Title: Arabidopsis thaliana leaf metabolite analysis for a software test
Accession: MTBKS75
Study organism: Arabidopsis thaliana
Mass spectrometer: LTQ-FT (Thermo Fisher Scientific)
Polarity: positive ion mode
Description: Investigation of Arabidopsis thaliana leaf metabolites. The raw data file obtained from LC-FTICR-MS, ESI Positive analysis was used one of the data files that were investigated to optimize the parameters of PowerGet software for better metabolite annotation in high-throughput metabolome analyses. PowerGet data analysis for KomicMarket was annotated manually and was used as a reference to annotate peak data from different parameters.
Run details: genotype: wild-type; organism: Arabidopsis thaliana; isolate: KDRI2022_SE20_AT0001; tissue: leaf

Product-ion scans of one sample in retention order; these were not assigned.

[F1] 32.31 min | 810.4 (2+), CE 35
1221.5 7
1165.5 9
1164.5 16
1065.5 7
994.3 5
801.6 4
793.6 7
792.8 4
788.1 18
737.4 7
736.6 100
727.8 6
722.6 14
681.0 5
680.0 56
666.0 14

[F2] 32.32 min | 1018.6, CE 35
1001.5 89
984.4 61
954.5 50
856.4 90
838.5 39
822.6 69
772.4 100
760.5 32
745.1 22
726.2 45
696.4 14
604.1 38
533.7 44
493.3 31
347.1 41

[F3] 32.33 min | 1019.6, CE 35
1001.4 100
985.4 8
975.2 6
973.5 7
933.6 15
929.3 21
857.6 25
847.8 12
839.7 15
783.2 6
767.4 33
727.2 30
720.6 7
709.1 16
695.4 67
639.3 9
565.2 11
534.4 7
533.3 10
519.4 20
347.2 11
344.2 11

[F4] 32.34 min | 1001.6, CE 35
984.7 78
983.3 100
980.4 31
969.2 25
938.2 40
932.3 27
929.6 24
928.2 28
918.5 39
898.6 20
873.4 27
863.3 24
857.4 26
840.0 25
839.0 27
821.6 43
820.4 36
819.0 36
811.5 29
801.0 38
772.1 41
617.9 43

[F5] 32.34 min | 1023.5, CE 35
861.4 20
731.3 100
695.3 36
569.3 13
533.3 6

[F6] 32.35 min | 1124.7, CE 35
1106.6 25
1105.6 13
1066.6 100
1065.7 59
1038.5 4
995.6 6
994.6 6

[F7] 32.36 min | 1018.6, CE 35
972.3 52
920.1 83
913.1 73
887.7 65
856.3 98
757.0 24
727.6 100
694.6 58
624.0 50
529.3 97
492.3 25

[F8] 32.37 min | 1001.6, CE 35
984.7 30
983.3 100
978.9 19
972.1 28
966.5 25
955.5 30
938.1 31
928.6 16
926.5 27
923.6 50
919.6 15
907.4 37
889.1 20
873.5 30
861.4 15
857.6 37
839.4 54
821.4 59
800.9 30
763.5 20
660.5 17
577.7 17

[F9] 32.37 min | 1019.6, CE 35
1001.5 100
992.5 27
975.1 17
969.3 6
956.2 13
949.7 19
933.5 26
917.7 8
885.8 6
857.3 20
840.5 7
839.4 7
833.3 6
815.5 8
797.4 7
727.2 77
709.2 19
695.3 73
621.4 6
598.9 7
565.2 19
533.4 7

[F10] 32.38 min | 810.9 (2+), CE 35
1222.5 5
1221.5 7
1165.5 11
1164.5 16
1066.5 5
1065.4 9
794.0 5
793.2 9
788.0 20
737.4 11
736.6 100
727.5 6
722.5 13
680.5 26
679.8 36
666.0 20

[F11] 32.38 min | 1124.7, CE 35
1106.6 28
1105.8 8
1066.6 100
1065.8 43
1038.6 4
995.6 8

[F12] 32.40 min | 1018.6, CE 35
1001.5 16
1000.3 42
988.7 17
964.4 21
897.3 30
856.1 100
838.3 5
822.5 14
762.9 38
760.4 9
727.6 18
726.3 52
709.1 28
695.6 31
662.6 27
565.1 8
547.1 28
405.3 17
363.9 30
347.1 8

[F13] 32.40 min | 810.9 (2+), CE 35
1222.5 5
1221.6 8
1165.5 10
1164.6 15
1066.4 5
1065.5 8
994.5 5
793.1 8
788.5 7
787.9 13
737.4 8
736.5 100
727.6 4
722.6 11
680.0 53
666.0 14

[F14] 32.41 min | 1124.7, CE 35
1106.6 25
1105.7 5
1066.6 100
1065.7 28
995.6 7

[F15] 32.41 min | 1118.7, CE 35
1100.4 33
1089.0 23
1086.4 13
1084.1 9
1012.4 16
1003.9 11
974.6 52
973.4 12
971.5 12
960.4 100
956.4 78
946.0 11
942.6 9
924.4 21
845.4 22
836.0 18
826.6 10
775.5 16
764.4 11
704.6 13
607.2 17
363.0 10

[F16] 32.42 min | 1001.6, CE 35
989.0 15
984.6 13
983.4 100
980.4 11
957.3 12
956.2 11
955.4 11
934.4 34
933.1 27
927.9 19
907.4 18
906.8 24
889.0 15
874.5 11
873.7 11
857.4 22
839.3 34
838.5 18
821.4 26
772.4 29
751.2 10
691.2 12

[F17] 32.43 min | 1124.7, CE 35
1106.7 21
1105.8 15
1066.6 100
1065.6 45
1038.7 5
995.6 7
994.6 5

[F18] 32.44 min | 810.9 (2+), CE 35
1222.5 5
1221.5 12
1165.5 14
1164.5 29
1066.5 7
1065.4 13
994.5 5
801.6 6
793.8 5
793.0 11
788.5 18
787.8 15
736.9 67
736.3 100
727.7 8
722.6 24
680.9 6
680.0 90
671.5 4
666.0 21

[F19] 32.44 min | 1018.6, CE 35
1001.7 47
1000.3 60
954.5 27
924.5 8
904.9 5
857.5 20
856.6 100
839.6 22
838.3 54
793.9 19
762.1 8
726.4 61
709.5 35
697.6 4
695.3 22
676.4 27
331.2 12

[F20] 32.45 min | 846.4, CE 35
829.5 17
828.6 78
827.2 28
824.0 15
815.0 13
814.1 100
813.3 64
787.8 12
772.4 23
749.8 14
715.3 21
683.7 16
647.6 12
595.4 13
581.0 15
554.3 16
553.3 34
539.2 11
533.4 22
520.4 14
519.5 13
505.2 29

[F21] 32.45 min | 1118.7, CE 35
1003.8 36
1002.3 30
989.4 48
974.1 68
960.4 68
959.1 34
956.5 100
945.2 28
888.6 35
887.3 44
826.5 31
817.3 23
811.6 42
809.7 24
746.4 23
671.5 30
657.5 24
648.5 29
615.2 25
555.3 22
364.3 24
359.4 38

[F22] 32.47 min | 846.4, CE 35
828.1 43
827.3 26
814.6 49
813.8 79
807.7 19
802.1 28
800.0 22
773.1 18
771.9 100
762.9 22
761.2 30
715.8 37
712.4 22
702.6 20
683.3 20
680.5 17
584.5 17
583.2 46
568.8 24
559.3 22
553.3 46
505.3 36

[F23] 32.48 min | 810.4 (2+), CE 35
1222.6 5
1221.6 7
1165.6 11
1164.5 13
1066.4 4
1065.3 6
801.6 6
794.0 5
793.2 7
788.8 6
788.1 18
737.4 16
736.6 100
722.6 12
680.4 33
679.8 25
666.1 14

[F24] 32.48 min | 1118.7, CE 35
1100.4 57
1072.1 58
1032.3 31
989.4 70
974.5 86
973.5 81
960.3 100
959.4 30
956.3 71
954.4 66
938.9 32
914.5 73
888.4 74
887.3 26
873.6 28
817.2 44
812.6 32
804.4 33
776.4 28
760.3 50
728.7 37
668.9 58

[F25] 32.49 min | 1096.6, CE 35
1079.0 27
1078.4 23
1075.0 22
1055.1 18
1038.3 41
1024.1 21
1021.4 34
1013.5 100
1005.1 27
1004.3 46
949.7 80
948.5 44
934.3 32
884.7 22
846.6 18
814.8 19
787.4 74
769.5 52
726.9 16
677.3 21
513.3 22
435.5 22

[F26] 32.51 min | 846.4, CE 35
828.4 38
827.5 62
823.4 29
815.3 28
814.3 75
813.5 38
809.7 42
773.3 48
772.2 100
761.4 52
758.8 39
758.0 57
748.1 26
715.3 45
693.0 75
680.2 42
583.2 34
567.3 26
554.5 27
553.2 29
533.2 72
505.2 78

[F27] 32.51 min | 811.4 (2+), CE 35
1222.5 4
1221.5 8
1166.5 4
1165.5 12
1164.6 14
1066.5 4
1065.4 8
801.7 4
793.5 9
788.9 4
788.1 18
737.4 16
736.6 100
722.6 13
680.9 7
680.1 48
666.1 13

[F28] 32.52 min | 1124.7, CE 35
1106.7 28
1105.7 9
1066.6 100
1065.7 45
1038.6 4
995.5 8

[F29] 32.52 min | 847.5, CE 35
829.3 72
814.8 7
803.1 34
801.3 8
785.4 8
775.4 15
761.4 12
759.3 11
749.6 11
745.8 13
733.2 26
731.5 9
685.4 8
621.3 8
583.2 36
567.1 9
565.2 9
555.1 30
549.2 11
539.2 19
533.3 19
505.3 100

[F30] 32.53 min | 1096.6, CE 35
1078.2 31
1060.2 14
1037.5 14
1021.6 30
1016.3 27
1014.2 9
1013.5 67
1000.3 12
967.6 16
957.2 39
949.3 100
948.0 26
934.5 9
931.4 10
922.2 8
916.3 42
835.4 10
827.6 10
790.6 16
787.4 30
769.6 27
665.5 8

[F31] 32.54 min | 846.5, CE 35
833.0 22
828.3 73
826.7 15
814.0 100
813.2 22
788.2 31
787.3 24
772.9 25
772.2 37
761.4 36
730.5 24
724.4 16
722.8 21
715.5 15
692.8 18
680.1 29
652.0 15
609.4 15
583.4 26
555.3 15
506.3 28
505.3 55

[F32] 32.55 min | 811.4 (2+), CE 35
1222.5 5
1221.5 5
1165.5 13
1164.5 13
1066.5 6
1065.5 7
802.1 5
793.8 4
793.2 5
788.9 5
788.1 20
737.4 19
736.6 100
723.0 10
722.4 5
680.4 39
679.8 25
666.0 12

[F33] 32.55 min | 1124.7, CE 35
1106.6 25
1105.6 16
1096.7 4
1066.6 100
1065.6 69
1038.6 4
995.6 7
994.5 5

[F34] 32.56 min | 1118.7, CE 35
1100.3 100
1077.0 21
1074.7 30
989.6 53
974.5 36
973.3 52
960.6 28
956.2 44
938.2 17
930.3 95
902.4 28
888.9 30
861.2 17
846.4 17
764.2 20
758.4 17
710.4 27
675.8 15
662.1 16
623.6 15
501.7 29
487.3 21

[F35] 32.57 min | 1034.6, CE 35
1017.8 47
1016.6 65
999.0 54
992.3 58
972.4 42
944.2 91
872.6 16
872.0 16
866.3 34
847.3 13
835.7 32
810.1 55
802.5 35
743.6 62
742.3 53
737.4 22
695.6 100
684.2 32
645.7 44
533.2 25
465.8 25
417.3 42

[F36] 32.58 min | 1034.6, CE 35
1016.3 51
1003.6 35
993.7 100
961.5 66
928.3 12
829.3 40
754.3 45
742.9 33
724.9 46
560.6 23
455.3 37

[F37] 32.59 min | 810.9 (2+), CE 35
1222.6 7
1221.5 12
1165.5 15
1164.5 28
1066.5 7
1065.5 12
994.5 7
801.7 7
793.5 13
792.7 5
788.0 25
736.9 79
736.3 100
727.6 12
722.6 19
681.0 7
680.0 93
666.0 20

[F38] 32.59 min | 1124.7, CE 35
1106.7 22
1105.9 8
1066.6 100
1065.5 26
1038.7 4
995.6 7

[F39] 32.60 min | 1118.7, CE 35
1101.4 14
1100.7 38
1072.7 15
1012.5 35
974.6 39
973.2 34
970.1 15
960.6 99
959.7 24
957.3 16
956.2 100
947.6 19
890.0 26
844.5 49
814.1 14
811.2 50
765.4 19
697.3 45
657.3 51
617.0 37
608.2 20
502.4 21

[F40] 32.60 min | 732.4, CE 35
714.2 38
697.0 31
679.0 100
661.2 19
651.4 12
646.0 13
620.3 31
619.5 23
570.2 19
560.8 12
553.6 23
535.2 11
534.4 26
533.4 59
517.1 27
506.3 37
505.6 43
485.8 13
441.2 21
439.2 12
393.5 15
227.2 14

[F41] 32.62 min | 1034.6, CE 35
1017.5 13
1016.4 61
1006.8 32
970.5 63
937.6 15
886.7 17
878.9 100
855.4 27
854.5 17
816.3 27
800.3 44
735.3 8
711.5 26
696.4 58
695.3 18
591.6 19
416.7 45
405.3 31

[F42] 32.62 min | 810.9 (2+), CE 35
1222.6 8
1221.5 11
1165.5 15
1164.5 29
1066.5 5
1065.4 13
994.4 5
801.7 5
793.4 10
788.4 17
787.8 17
737.0 79
736.3 100
727.7 8
722.6 20
681.0 8
680.0 80
666.1 23
308.2 4

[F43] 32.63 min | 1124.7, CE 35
1106.6 26
1105.6 8
1096.8 4
1066.6 100
1065.6 37
995.6 7

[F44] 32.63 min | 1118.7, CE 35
1100.6 38
1082.2 33
1055.0 42
1042.7 38
1041.5 45
989.3 98
960.4 80
959.8 100
956.5 54
955.8 38
948.6 38
918.4 35
832.7 36
811.5 66
804.3 62
796.9 94
794.5 42
652.3 31
647.4 39
593.0 34
507.3 40
471.1 43

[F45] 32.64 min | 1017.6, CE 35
999.1 55
963.4 17
948.5 34
919.2 13
913.4 27
912.3 7
892.6 10
891.5 18
855.3 31
841.6 16
823.1 8
819.5 46
791.4 51
758.4 28
757.5 8
725.1 100
696.3 37
680.6 24
664.2 15
607.9 13
462.3 11
373.3 16

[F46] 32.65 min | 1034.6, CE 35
1016.5 100
998.0 23
988.8 31
982.4 12
948.6 29
906.2 23
902.9 15
872.5 19
859.1 27
813.7 46
741.4 13
727.5 19
717.4 78
710.5 67
709.0 12
695.2 41
660.3 33
623.4 56
506.2 16
421.5 36
365.4 40
349.6 36

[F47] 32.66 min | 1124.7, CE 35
1106.6 26
1105.7 6
1066.7 100
1065.8 29
995.6 7

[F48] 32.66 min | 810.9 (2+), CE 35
1222.6 4
1221.5 6
1165.5 12
1164.5 17
1065.5 7
793.5 7
788.1 20
737.6 6
736.6 100
727.5 6
722.6 14
680.0 49
666.5 9
665.8 9

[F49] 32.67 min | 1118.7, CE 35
1101.5 43
1100.7 80
1082.4 52
1060.1 27
1004.5 41
989.6 25
986.5 34
974.5 100
960.6 50
959.5 33
956.4 25
954.9 23
942.6 23
914.1 20
849.6 19
811.6 80
809.6 58
788.1 51
764.2 36
732.2 27
716.1 30
595.8 34

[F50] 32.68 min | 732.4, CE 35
715.4 20
714.2 34
697.3 25
696.6 40
692.3 21
678.8 100
671.9 17
647.0 40
620.5 50
619.4 47
618.5 22
609.6 21
570.1 21
535.2 28
533.2 30
517.3 40
506.3 47
505.2 57
467.3 18
440.9 37
357.0 21
331.5 25

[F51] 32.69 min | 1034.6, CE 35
1016.5 79
992.6 42
990.9 48
977.7 46
974.6 23
860.6 22
857.7 100
743.5 79
729.4 38
695.5 77
566.2 10
533.5 61

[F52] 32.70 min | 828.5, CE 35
813.8 17
810.5 100
791.3 19
788.3 36
764.7 21
752.4 17
745.9 20
738.4 22
721.9 20
693.8 21
666.4 18
652.2 40
595.5 17
594.3 17
568.2 31
558.7 22
553.7 18
535.9 17
517.2 38
505.3 24
503.3 18
472.2 16

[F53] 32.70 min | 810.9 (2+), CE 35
1222.4 5
1221.4 5
1165.5 10
1164.5 16
1066.5 4
1065.5 8
801.8 6
794.0 4
793.2 6
788.0 18
737.5 12
736.5 100
727.7 5
722.5 12
680.4 25
679.7 28
666.5 8
665.8 11

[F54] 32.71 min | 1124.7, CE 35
1106.7 24
1105.7 15
1066.6 100
1065.6 58
1038.6 4
995.6 7
994.6 5

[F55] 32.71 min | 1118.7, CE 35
1103.5 29
1084.6 10
1064.9 46
1056.6 23
1000.7 9
989.6 54
974.4 12
960.2 100
940.6 7
938.5 10
853.1 12
819.1 15
811.2 13
801.3 16
800.2 7
788.5 11
760.5 38
738.5 9
659.3 6
647.2 30
579.4 17
418.5 19

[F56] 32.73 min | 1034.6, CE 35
1016.6 100
989.7 47
975.2 48
948.9 35
863.4 9
854.3 31
809.0 22
804.2 14
773.1 56
753.4 36
743.2 87
718.6 74
695.6 16
694.9 21
641.3 21
630.4 37
629.2 28
578.3 41
435.2 13

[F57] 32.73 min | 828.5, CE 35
810.4 86
808.2 39
805.3 58
797.5 42
774.4 50
768.6 47
754.0 80
742.6 91
741.0 50
739.9 28
730.0 42
708.0 72
667.2 60
658.4 31
657.4 32
656.3 29
648.3 100
572.3 27
568.6 42
567.6 48
553.8 57
505.2 54

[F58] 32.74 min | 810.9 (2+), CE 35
1222.5 6
1221.5 9
1165.6 15
1164.5 27
1065.4 10
994.4 5
793.9 6
793.0 10
788.1 29
737.0 53
736.4 100
728.4 4
727.6 7
723.0 9
722.3 14
680.4 37
679.8 44
666.0 22
456.2 5
308.2 5

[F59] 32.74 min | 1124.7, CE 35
1106.6 25
1105.6 7
1066.6 100
1065.6 36
1038.6 4
995.7 6

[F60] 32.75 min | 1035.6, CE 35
1017.6 24
1016.9 45
1013.0 14
991.7 15
973.6 15
959.3 9
935.6 15
923.7 13
873.5 31
872.3 21
827.5 6
771.3 19
743.3 46
727.3 18
711.2 16
695.4 100
691.7 25
635.2 9
581.4 12
537.4 16
536.3 17
346.7 11
